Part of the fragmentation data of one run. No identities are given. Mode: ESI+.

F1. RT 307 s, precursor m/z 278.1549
<Mz>105.0679 107.0846 110.0690 112.0733 116.0688 120.0796 121.0818 126.0540 128.0680 129.1012 130.0851 130.1031 135.1059 144.0791 145.0827 149.0231 149.1005 161.1297 166.0862 167.1190 168.1069 169.1340 171.1486 172.1515 182.1189 183.1305 197.1274 199.1444 200.1403 201.0469 201.1204 220.0877 228.1351 231.1151 257.1964 263.1386</Mz>
<RelativeIntensity>9 5 3 5 5 100 4 3 3 23 5 5 5 29 4 5 4 4 19 5 3 6 37 6 9 17 9 31 8 5 4 7 4 4 6 11</RelativeIntensity>

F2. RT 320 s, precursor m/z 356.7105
<Mz>110.0690 112.0862 116.0689 120.0788 141.1013 152.0800 153.0998 155.1044 166.0608 169.1023 181.0960 183.1237 183.1490 197.1027 217.1336 223.1181 229.1541 230.1584 240.1452 269.1054 291.1663 320.1713 337.1980</Mz>
<RelativeIntensity>7 4 40 12 7 4 7 28 4 15 6 10 11 5 9 13 100 8 36 10 3 6 8</RelativeIntensity>

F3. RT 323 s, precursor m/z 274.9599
<Mz>97.0999 101.1053 107.0839 121.1002 128.0686 129.1010 130.0854 144.0797 147.1115 161.1074 181.0976 205.1322 222.1599 240.1703 257.1982 266.2024 270.7083 270.9561 274.9601</Mz>
<RelativeIntensity>5 9 5 5 5 100 16 30 11 11 5 5 6 5 20 8 23 7 49</RelativeIntensity>

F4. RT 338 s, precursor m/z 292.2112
<Mz>112.0859 116.1043 122.0935 128.0681 129.1014 130.0853 140.1053 141.1136 144.0780 149.0592 151.0431 154.0959 158.0835 159.0452 162.0561 163.0381 173.0578 175.0792 175.1058 182.0917 182.1169 190.0849 195.1063 199.1189 200.1030 204.1124 215.1067 217.1288 218.1174 232.1329 233.1173 234.1544 236.1286 237.1322 250.1424 292.2104</Mz>
<RelativeIntensity>19 20 22 53 20 19 17 17 22 26 18 16 57 46 18 21 21 33 26 23 36 23 16 24 63 33 49 89 32 76 17 18 100 27 70 63</RelativeIntensity>

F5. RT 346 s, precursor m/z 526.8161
<Mz>116.0692 155.0808 169.1344 171.1123 183.1484 197.1284 213.1232 215.1375 229.1548 230.1124 230.1564 244.1286 302.1478 313.6931 327.6895 342.2032 376.2194 398.7438 399.2501 404.7260 412.7440 425.2078 425.7120 426.2231 441.7627 442.2646 442.7657 461.2702 461.7678 470.2729 470.7765 474.7465 524.2734 524.7816 525.2855 526.8163</Mz>
<RelativeIntensity>15 3 4 4 3 5 5 7 78 4 8 5 3 4 4 4 5 5 3 3 4 7 3 4 27 22 4 9 5 8 4 9 8 5 4 100</RelativeIntensity>

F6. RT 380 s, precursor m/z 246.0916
<Mz>98.0570 99.0892 103.0514 104.0777 105.0684 106.0710 107.0743 111.0865 114.0911 115.0564 119.0851 120.0791 125.0691 127.0751 128.0608 129.1008 134.0690 144.0795 146.0963 150.1306 154.0706 155.0626 162.8995 167.0014 167.0608 172.1130 173.9959 177.0516 177.1109 191.9968 196.0760 199.0537 199.0998 217.0268 225.9897 231.0807</Mz>
<RelativeIntensity>100 17 20 16 99 45 51 14 17 19 19 98 14 14 14 22 18 38 33 15 44 19 19 14 21 17 22 14 19 17 16 29 14 14 14 20</RelativeIntensity>

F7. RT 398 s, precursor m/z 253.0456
<Mz>95.0821 97.0621 98.9732 103.0722 106.0633 109.0459 113.9613 116.1103 121.0630 125.0443 131.9996 134.0393 139.0864 141.1245 144.0795 145.0872 149.1014 152.0619 154.0639 155.0630 163.1243 165.1020 180.0645 181.0751 182.0500 182.0788 183.1083 193.0688 208.9408 209.0703 210.0757 214.9958 218.0861 227.0820 231.0835 237.0694</Mz>
<RelativeIntensity>20 6 6 8 9 6 8 7 14 8 6 6 26 6 12 6 7 8 51 7 7 7 8 100 48 19 7 7 8 65 15 7 7 98 7 9</RelativeIntensity>

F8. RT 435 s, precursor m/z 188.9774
<Mz>95.0465 97.9677 100.9305 103.0529 105.0108 105.0311 105.0405 105.0681 106.0716 110.0593 118.0661 118.9391 118.9659 126.9666 128.9366 135.0423 136.9513 171.9755 173.9673</Mz>
<RelativeIntensity>4 4 8 16 3 4 6 100 7 4 3 5 3 12 5 6 4 11 3</RelativeIntensity>

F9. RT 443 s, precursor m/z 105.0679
<Mz>95.0473 102.0456 103.0521 105.0681</Mz>
<RelativeIntensity>43 7 100 64</RelativeIntensity>

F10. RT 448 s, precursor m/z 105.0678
<Mz>95.0459 102.0422 103.0519 105.0687</Mz>
<RelativeIntensity>69 34 89 100</RelativeIntensity>

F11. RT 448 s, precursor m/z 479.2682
<Mz>105.0681 122.0949 240.1379 241.1412</Mz>
<RelativeIntensity>25 29 100 16</RelativeIntensity>

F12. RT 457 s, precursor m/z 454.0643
<Mz>95.0837 123.1145 143.9561 144.0804 171.9760 172.9842 197.9940 198.9980 210.9986 229.9084 244.9117 246.9149 247.9214 255.9921 256.9887 267.0588 274.9984 282.9281 284.0643 303.0240 311.0358 312.0325 313.0312 314.0320 322.0417 323.0352 336.9856 338.9914 339.9878 341.0095 357.0009 359.0056 372.7296 398.8799 400.8751 402.8746</Mz>
<RelativeIntensity>45 4 4 4 35 13 6 4 4 6 6 4 5 5 5 5 4 4 6 7 7 100 54 19 4 10 4 9 7 4 11 5 4 6 6 8</RelativeIntensity>

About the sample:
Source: Xenorhabdus
Mass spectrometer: impact
Preparation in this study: Bacterial culture extracts analysed by UPLC-HRMS on a Bruker impact QTOF instrument.
Project: Xenorhabdus Photorhabdus GoetheUni
Accession: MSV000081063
